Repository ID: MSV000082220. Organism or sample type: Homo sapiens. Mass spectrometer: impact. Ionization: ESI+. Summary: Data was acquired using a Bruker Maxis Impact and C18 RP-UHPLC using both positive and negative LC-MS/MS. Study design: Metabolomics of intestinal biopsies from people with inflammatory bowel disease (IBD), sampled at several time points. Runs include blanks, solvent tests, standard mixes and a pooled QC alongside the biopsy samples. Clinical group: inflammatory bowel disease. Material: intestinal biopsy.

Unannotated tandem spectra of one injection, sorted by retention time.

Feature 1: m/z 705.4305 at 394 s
m=89.0580 i=216
m=133.0859 i=518
m=144.0766 i=249
m=165.0945 i=280
m=177.1127 i=465
m=188.1024 i=219
m=247.2072 i=327
m=291.2379 i=255
m=407.2028 i=310
m=495.2539 i=263
m=644.0129 i=817
m=702.4162 i=560
m=702.9224 i=280
m=705.4240 i=10000

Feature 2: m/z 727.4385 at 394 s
m=89.0611 i=442
m=121.0653 i=671
m=133.0859 i=687
m=166.0914 i=676
m=177.1118 i=644
m=188.1032 i=734
m=232.1323 i=580
m=247.2078 i=410
m=661.9021 i=442
m=724.4254 i=484
m=727.4370 i=10000

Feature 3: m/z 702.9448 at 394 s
m=89.0617 i=8965
m=133.0862 i=7241
m=166.0903 i=8140
m=177.1078 i=6069
m=247.2141 i=6758
m=291.2328 i=10000
m=363.1735 i=5791
m=644.0097 i=8828

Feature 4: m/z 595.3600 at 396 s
m=133.0858 i=795
m=247.2048 i=997
m=451.2233 i=498
m=592.3511 i=1698
m=592.8475 i=571
m=593.3475 i=400
m=595.3581 i=10000

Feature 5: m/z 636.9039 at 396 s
m=89.0642 i=3887
m=133.0854 i=10000
m=144.0775 i=3601
m=177.1138 i=4929

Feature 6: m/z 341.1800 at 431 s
m=146.9966 i=632
m=201.0424 i=843
m=202.0510 i=523
m=223.0645 i=530
m=229.0741 i=700
m=233.0834 i=530
m=241.0737 i=659
m=341.1785 i=10000

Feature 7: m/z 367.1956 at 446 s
m=105.0012 i=883
m=151.0062 i=516
m=191.0368 i=497
m=209.0493 i=673
m=215.0598 i=503
m=227.0570 i=765
m=367.1947 i=10000

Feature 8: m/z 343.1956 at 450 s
m=71.9554 i=262
m=141.0255 i=273
m=146.9955 i=265
m=153.0191 i=265
m=165.0263 i=247
m=171.0332 i=355
m=184.0370 i=233
m=189.0423 i=273
m=193.0555 i=250
m=223.0613 i=297
m=241.0746 i=346
m=263.0934 i=471
m=337.2120 i=367
m=343.1960 i=10000

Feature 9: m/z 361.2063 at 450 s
m=142.9798 i=550
m=143.0016 i=461
m=154.9994 i=466
m=167.0041 i=526
m=174.9904 i=428
m=184.9898 i=424
m=199.0013 i=414
m=203.0189 i=494
m=211.0273 i=405
m=319.1959 i=2729
m=320.1966 i=410
m=337.2069 i=10000
m=338.2070 i=1565
m=343.1952 i=457
m=355.2153 i=1132
m=357.1546 i=419
m=359.1718 i=414

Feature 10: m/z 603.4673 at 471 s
m=321.2127 i=2185
m=339.2217 i=10000
m=340.2255 i=1863
m=357.2329 i=3286
m=358.2353 i=503

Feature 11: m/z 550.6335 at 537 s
m=298.3447 i=294
m=548.6080 i=185
m=550.6303 i=10000

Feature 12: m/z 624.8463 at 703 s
m=90.9781 i=436
m=158.9654 i=789
m=216.9232 i=724
m=226.9537 i=743
m=540.0071 i=1295
m=558.0170 i=426
m=622.0309 i=10000
m=623.0364 i=1920

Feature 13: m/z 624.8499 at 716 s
m=216.9229 i=794
m=226.9529 i=507
m=540.0080 i=1129
m=558.0167 i=487
m=622.0300 i=10000
m=623.0348 i=1583
